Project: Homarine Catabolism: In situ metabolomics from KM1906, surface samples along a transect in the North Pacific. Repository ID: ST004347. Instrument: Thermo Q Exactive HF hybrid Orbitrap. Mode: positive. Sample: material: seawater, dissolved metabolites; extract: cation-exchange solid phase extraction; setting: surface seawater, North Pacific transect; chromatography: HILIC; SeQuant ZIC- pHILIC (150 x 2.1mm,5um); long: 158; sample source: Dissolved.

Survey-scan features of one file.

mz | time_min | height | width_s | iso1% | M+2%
335.011 | 1.41 | 7.5e4 | 7 | - | -
480.157 | 1.41 | 5.3e4 | 7 | 36 | -
702.214 | 1.41 | 3.6e4 | 8 | 54 | -
776.233 | 1.41 | 3.4e4 | 6 | 49 | -
391.073 | 1.41 | 2.6e4 | 6 | - | -
371.101 | 1.41 | 2.4e4 | 7 | - | -
399.109 | 1.41 | 2.1e4 | 70 | - | -
554.176 | 1.43 | 7.7e4 | 7 | 35 | 26
628.195 | 1.43 | 7.2e4 | 6 | 50 | 38
93.041 | 1.43 | 6.2e4 | 102 | - | -
223.977 | 1.43 | 4.8e4 | 88 | - | -
463.131 | 1.43 | 3.3e4 | 6 | - | -
113.071 | 1.43 | 1.5e4 | 6 | - | -
65.027 | 1.43 | 1.5e4 | 7 | - | -
223.064 | 1.44 | 4.4e4 | 11 | - | -
560.471 | 1.44 | 2.2e4 | 5 | - | -
371.327 | 1.44 | 1.7e4 | 22 | - | -
406.138 | 1.46 | 2.2e4 | 5 | - | -
532.440 | 1.46 | 1.7e4 | 7 | - | -
251.985 | 1.46 | 1.5e4 | 11 | - | -
297.082 | 1.47 | 3.4e4 | 7 | - | -
208.170 | 1.47 | 2.4e4 | 26 | - | -
312.040 | 1.47 | 2.2e4 | 59 | - | -
307.097 | 1.47 | 1.6e4 | 6 | - | -
389.112 | 1.49 | 3.6e4 | 10 | - | -
353.936 | 1.49 | 2.5e4 | 32 | - | -
139.050 | 1.49 | 1.8e4 | 13 | - | -
319.139 | 1.50 | 5.6e4 | 7 | - | -
473.265 | 1.50 | 5.4e4 | 11 | - | -
364.197 | 1.50 | 5.0e4 | 7 | - | -
488.301 | 1.50 | 3.2e4 | 6 | - | -
119.086 | 1.52 | 5.3e4 | 23 | - | -
268.154 | 1.52 | 3.1e4 | 10 | - | -
264.144 | 1.54 | 9.1e4 | 8 | - | -
263.041 | 1.54 | 1.9e4 | 18 | - | -
322.186 | 1.55 | 3.1e4 | 9 | - | -
228.105 | 1.55 | 2.7e4 | 11 | - | -
152.128 | 1.55 | 1.9e4 | 6 | - | -
281.139 | 1.55 | 1.9e4 | 6 | - | -
292.223 | 1.57 | 4.4e4 | 8 | - | -
250.201 | 1.57 | 3.2e4 | 11 | - | -
77.039 | 1.57 | 2.8e4 | 13 | - | -
246.149 | 1.57 | 2.3e4 | 10 | - | -
199.049 | 1.57 | 2.3e4 | 52 | - | -
294.952 | 1.58 | 7.0e4 | 34 | - | -
213.148 | 1.58 | 4.9e4 | 19 | - | -
267.195 | 1.58 | 4.5e4 | 13 | - | -
294.155 | 1.58 | 3.4e4 | 8 | - | -
189.148 | 1.58 | 3.3e4 | 7 | - | -
249.185 | 1.58 | 3.0e4 | 19 | - | -
277.128 | 1.58 | 2.6e4 | 8 | - | -
294.191 | 1.58 | 2.4e4 | 8 | - | -
171.138 | 1.60 | 8.3e4 | 11 | - | -
185.154 | 1.60 | 5.9e4 | 8 | - | -
287.179 | 1.60 | 5.5e4 | 16 | - | -
250.165 | 1.60 | 5.3e4 | 7 | - | -
280.175 | 1.60 | 5.0e4 | 13 | - | -
286.201 | 1.60 | 4.4e4 | 15 | - | -
221.154 | 1.60 | 4.0e4 | 15 | - | -
310.222 | 1.60 | 3.7e4 | 11 | - | -
254.139 | 1.60 | 3.6e4 | 10 | - | -
293.196 | 1.60 | 3.4e4 | 9 | - | -
233.175 | 1.60 | 3.3e4 | 9 | - | -
396.395 | 1.60 | 3.2e4 | 8 | - | -
211.169 | 1.60 | 2.9e4 | 16 | - | -
157.170 | 1.60 | 2.9e4 | 39 | - | -
246.134 | 1.60 | 2.5e4 | 9 | - | -
178.986 | 1.60 | 2.3e4 | 30 | - | -
282.170 | 1.60 | 2.1e4 | 7 | - | -
330.264 | 1.60 | 2.1e4 | 25 | - | -
312.253 | 1.60 | 1.8e4 | 7 | - | -
157.122 | 1.61 | 8.1e4 | 10 | - | -
209.153 | 1.61 | 6.6e4 | 19 | - | -
77.039 | 1.61 | 5.0e4 | 11 | - | -
269.175 | 1.61 | 4.9e4 | 7 | - | -
474.894 | 1.61 | 4.5e4 | 15 | - | -
258.206 | 1.61 | 3.8e4 | 10 | - | -
314.233 | 1.61 | 3.7e4 | 11 | - | -
354.051 | 1.61 | 3.5e4 | 43 | - | -
680.480 | 1.61 | 3.4e4 | 15 | - | -
274.165 | 1.61 | 2.9e4 | 10 | - | -
284.222 | 1.61 | 2.8e4 | 11 | - | -
201.112 | 1.61 | 2.7e4 | 5 | - | -
288.253 | 1.61 | 2.5e4 | 8 | - | -
236.149 | 1.61 | 2.3e4 | 6 | - | -
227.102 | 1.61 | 2.1e4 | 7 | - | -
360.180 | 1.61 | 2.0e4 | 18 | - | -
172.170 | 1.63 | 8.2e4 | 11 | - | -
313.996 | 1.63 | 7.5e4 | 16 | - | -
492.324 | 1.63 | 6.2e4 | 138 | - | -
199.133 | 1.63 | 5.6e4 | 18 | - | -
354.099 | 1.63 | 5.6e4 | 15 | - | -
261.110 | 1.63 | 4.7e4 | 7 | - | -
199.054 | 1.63 | 4.6e4 | 25 | - | -
288.181 | 1.63 | 4.6e4 | 17 | - | -
279.180 | 1.63 | 3.8e4 | 7 | - | -
105.043 | 1.63 | 3.6e4 | 27 | - | -
209.117 | 1.63 | 3.4e4 | 15 | - | -
266.160 | 1.63 | 3.4e4 | 8 | - | -
296.207 | 1.63 | 3.1e4 | 7 | - | -
140.011 | 1.63 | 3.0e4 | 10 | - | -
179.143 | 1.63 | 2.8e4 | 15 | - | -
235.080 | 1.63 | 2.7e4 | 44 | - | -
186.185 | 1.63 | 2.7e4 | 22 | - | -
473.958 | 1.63 | 2.6e4 | 4 | - | -
185.117 | 1.65 | 8.7e4 | 7 | - | -
280.212 | 1.65 | 8.2e4 | 8 | - | -
165.091 | 1.65 | 7.5e4 | 20 | - | -
391.961 | 1.65 | 6.2e4 | 11 | - | -
197.154 | 1.65 | 5.9e4 | 12 | - | -
250.051 | 1.65 | 5.7e4 | 10 | - | -
309.227 | 1.65 | 4.7e4 | 8 | - | -
192.123 | 1.65 | 3.9e4 | 7 | - | -
253.179 | 1.65 | 3.5e4 | 10 | - | -
223.169 | 1.65 | 3.3e4 | 13 | - | -
254.175 | 1.65 | 3.2e4 | 14 | - | -
240.181 | 1.65 | 3.1e4 | 10 | - | -
326.254 | 1.65 | 3.0e4 | 4 | - | -
99.081 | 1.65 | 2.6e4 | 7 | - | -
234.170 | 1.65 | 2.5e4 | 10 | - | -
316.188 | 1.66 | 8.2e4 | 9 | - | -
261.121 | 1.66 | 7.2e4 | 27 | - | -
177.149 | 1.66 | 7.2e4 | 8 | - | -
266.196 | 1.66 | 6.2e4 | 9 | - | -
229.072 | 1.66 | 5.0e4 | 12 | - | -
469.938 | 1.66 | 4.4e4 | 11 | - | -
160.023 | 1.66 | 3.3e4 | 12 | - | -
237.185 | 1.66 | 3.2e4 | 8 | - | -
302.196 | 1.66 | 3.1e4 | 11 | - | -
231.159 | 1.66 | 2.8e4 | 11 | - | -
227.128 | 1.66 | 2.5e4 | 7 | - | -
168.110 | 1.66 | 2.4e4 | 8 | - | -
195.122 | 1.66 | 2.3e4 | 88 | - | -
109.065 | 1.68 | 9.1e4 | 18 | - | -
155.070 | 1.68 | 5.0e4 | 9 | - | -
335.978 | 1.68 | 4.3e4 | 58 | - | -
84.058 | 1.68 | 3.6e4 | 16 | - | -
316.212 | 1.68 | 2.9e4 | 13 | - | -
221.138 | 1.69 | 9.1e4 | 7 | - | -
91.042 | 1.69 | 7.2e4 | 16 | - | -
147.102 | 1.69 | 7.2e4 | 9 | - | -
211.133 | 1.69 | 6.8e4 | 19 | - | -
296.243 | 1.69 | 6.3e4 | 6 | - | -
216.123 | 1.69 | 3.7e4 | 17 | - | -
237.091 | 1.69 | 3.1e4 | 4 | - | -
248.149 | 1.69 | 2.9e4 | 10 | - | -
71.050 | 1.69 | 2.4e4 | 8 | - | -
111.044 | 1.71 | 9.2e4 | 9 | - | -
230.140 | 1.71 | 7.6e4 | 50 | - | -
225.148 | 1.71 | 6.8e4 | 14 | - | -
362.169 | 1.71 | 6.3e4 | 10 | - | -
244.154 | 1.71 | 5.2e4 | 19 | - | -
396.916 | 1.71 | 4.8e4 | 31 | - | -
82.053 | 1.71 | 4.6e4 | 52 | - | -
199.096 | 1.71 | 3.8e4 | 10 | - | -
260.222 | 1.71 | 3.7e4 | 8 | - | -
193.002 | 1.71 | 3.5e4 | 11 | - | -
193.122 | 1.71 | 3.3e4 | 18 | - | -
363.175 | 1.71 | 2.8e4 | 4 | - | -
151.097 | 1.71 | 2.5e4 | 16 | - | -
121.065 | 1.71 | 2.1e4 | 7 | - | -
174.112 | 1.72 | 8.5e4 | 7 | - | -
145.122 | 1.72 | 7.4e4 | 7 | - | -
183.138 | 1.72 | 7.1e4 | 13 | - | -
177.112 | 1.72 | 7.1e4 | 7 | - | -
197.117 | 1.72 | 5.4e4 | 8 | - | -
123.044 | 1.72 | 5.2e4 | 9 | - | -
290.232 | 1.72 | 4.8e4 | 9 | - | -
227.517 | 1.72 | 4.7e4 | 24 | - | -
237.148 | 1.72 | 4.6e4 | 14 | - | -
113.060 | 1.72 | 4.4e4 | 36 | - | -
182.027 | 1.72 | 4.3e4 | 12 | - | -
129.091 | 1.72 | 3.8e4 | 8 | - | -
219.047 | 1.72 | 3.3e4 | 14 | - | -
150.128 | 1.72 | 2.4e4 | 6 | - | -
105.070 | 1.74 | 7.3e4 | 13 | - | -
157.086 | 1.74 | 6.3e4 | 9 | - | -
233.078 | 1.74 | 6.3e4 | 5 | - | -
268.212 | 1.74 | 5.9e4 | 9 | - | -
199.169 | 1.74 | 5.3e4 | 15 | - | -
153.127 | 1.74 | 4.0e4 | 31 | - | -
236.186 | 1.74 | 3.8e4 | 5 | - | -
189.091 | 1.74 | 3.7e4 | 10 | - | -
215.164 | 1.74 | 3.5e4 | 13 | - | -
188.164 | 1.74 | 2.2e4 | 8 | - | -
130.123 | 1.75 | 8.0e4 | 8 | - | -
274.201 | 1.75 | 7.2e4 | 12 | - | -
226.144 | 1.75 | 6.8e4 | 19 | - | -
182.081 | 1.75 | 6.8e4 | 6 | - | -
188.107 | 1.75 | 6.6e4 | 15 | - | -
181.105 | 1.75 | 6.0e4 | 13 | - | -
178.123 | 1.75 | 5.9e4 | 9 | - | -
290.269 | 1.75 | 5.7e4 | 113 | - | -
229.202 | 1.75 | 5.2e4 | 7 | - | -
127.112 | 1.75 | 5.1e4 | 13 | - | -
249.160 | 1.75 | 4.7e4 | 7 | - | -
258.170 | 1.75 | 4.7e4 | 21 | - | -
247.111 | 1.75 | 4.2e4 | 11 | - | -
147.080 | 1.75 | 4.1e4 | 18 | - | -
288.217 | 1.75 | 4.0e4 | 12 | - | -
